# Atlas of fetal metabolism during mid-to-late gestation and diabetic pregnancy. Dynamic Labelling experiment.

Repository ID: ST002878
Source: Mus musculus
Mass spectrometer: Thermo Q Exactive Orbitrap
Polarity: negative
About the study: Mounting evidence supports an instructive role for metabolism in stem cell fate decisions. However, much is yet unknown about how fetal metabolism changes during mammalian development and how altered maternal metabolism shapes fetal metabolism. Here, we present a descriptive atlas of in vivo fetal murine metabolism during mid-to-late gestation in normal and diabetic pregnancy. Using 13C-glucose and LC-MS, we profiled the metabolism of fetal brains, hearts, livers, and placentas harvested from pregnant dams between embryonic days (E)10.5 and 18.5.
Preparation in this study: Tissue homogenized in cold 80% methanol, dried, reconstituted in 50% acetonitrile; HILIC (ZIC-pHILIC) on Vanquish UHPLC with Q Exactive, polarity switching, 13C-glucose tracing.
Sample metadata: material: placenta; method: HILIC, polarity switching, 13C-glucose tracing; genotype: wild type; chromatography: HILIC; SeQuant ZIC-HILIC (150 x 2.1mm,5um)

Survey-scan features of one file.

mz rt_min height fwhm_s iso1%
145.982 16.25 8.2e3 30 -
136.890 16.30 1.4e4 66 -
482.823 16.35 2.1e4 334 -
343.869 16.35 1.1e4 167 -
208.933 16.35 1.0e4 43 -
437.825 16.35 9.5e3 137 -
174.966 16.35 8.9e3 46 -
433.948 16.35 8.4e3 16 -
675.900 16.35 7.8e3 60 -
461.158 16.35 7.5e3 33 -
128.070 16.35 7.1e3 60 -
246.056 16.41 1.2e4 63 -
310.885 16.41 8.9e3 23 -
135.066 16.41 7.4e3 36 -
296.907 16.46 9.1e3 50 -
221.081 16.46 8.0e3 30 -
134.893 16.52 4.0e4 73 -
374.244 16.52 7.3e3 17 -
150.001 16.57 1.2e4 599 -
290.888 16.57 9.0e3 43 -
366.887 16.57 7.6e3 20 -
215.092 16.63 9.1e3 33 -
342.871 16.69 2.6e4 373 -
448.836 16.69 1.3e4 318 -
436.839 16.69 8.3e3 33 -
295.910 16.69 8.0e3 80 -
109.028 16.74 8.3e3 130 -
220.948 16.74 8.0e3 27 -
166.060 16.80 3.4e4 422 -
164.082 16.91 8.7e3 37 -
96.055 16.91 7.9e3 33 -
158.035 16.96 9.5e3 37 -
478.806 16.96 9.1e3 76 -
374.244 17.02 7.0e3 20 -
116.933 17.13 8.0e3 33 -
358.847 17.18 1.1e4 216 -
90.008 17.18 7.5e3 27 -
336.867 17.24 1.0e5 507 -
166.060 17.24 3.3e4 27 -
356.865 17.24 1.4e4 406 -
377.859 17.30 1.6e4 514 -
156.055 17.30 9.8e3 30 -
652.759 17.35 9.2e3 63 -
274.880 17.35 7.8e3 37 -
294.911 17.41 8.1e4 514 -
116.932 17.41 1.2e4 201 -
226.108 17.41 8.2e3 23 -
139.075 17.41 7.3e3 50 -
194.914 17.41 7.1e3 26 -
343.870 17.41 6.8e3 33 -
156.907 17.46 1.7e4 102 -
437.825 17.46 7.8e3 23 -
386.846 17.46 7.4e3 43 -
414.844 17.52 4.0e4 507 -
166.060 17.52 3.4e4 26 -
392.833 17.52 1.9e4 504 -
312.903 17.52 1.7e4 385 -
292.874 17.52 9.4e3 154 -
145.086 17.52 8.8e3 26 -
105.054 17.52 8.2e3 30 -
354.877 17.57 7.5e4 514 -
569.935 17.63 1.4e4 507 -
132.019 17.63 9.7e3 30 -
370.851 17.68 1.3e4 242 -
159.030 17.68 9.8e3 26 -
574.782 17.68 8.4e3 26 -
416.832 17.74 1.2e4 43 -
215.055 17.74 9.7e3 73 -
415.843 17.74 9.3e3 46 -
181.086 17.74 8.3e3 43 -
212.093 17.79 8.6e3 66 -
147.055 17.79 8.2e3 33 -
156.955 17.85 1.2e4 122 -
262.144 17.85 1.1e4 96 -
336.879 17.90 7.3e3 23 -
172.050 17.95 8.8e3 20 -
123.044 17.95 8.4e3 69 -
264.160 17.95 7.6e3 43 -
115.029 17.95 7.4e3 39 -
412.861 18.01 1.1e4 125 -
198.965 18.06 1.0e4 108 -
256.915 18.12 1.9e4 484 -
514.815 18.17 1.2e4 250 -
185.045 18.17 8.3e3 72 -
161.082 18.28 8.2e3 52 -
260.928 18.28 7.5e3 46 -
536.797 18.34 1.0e4 43 -
185.963 18.34 9.7e3 99 -
153.066 18.45 2.5e4 43 -
153.091 18.45 9.3e3 393 -
358.847 18.50 8.5e3 23 -
103.002 18.50 7.2e3 30 -
105.054 18.55 8.2e3 75 -
149.059 18.61 1.1e4 419 -
264.160 18.61 8.8e3 36 -
139.075 18.61 8.4e3 56 -
219.088 18.61 8.1e3 49 -
116.078 18.67 9.0e3 30 -
134.893 18.72 3.0e4 82 -
176.082 18.72 9.8e3 52 -
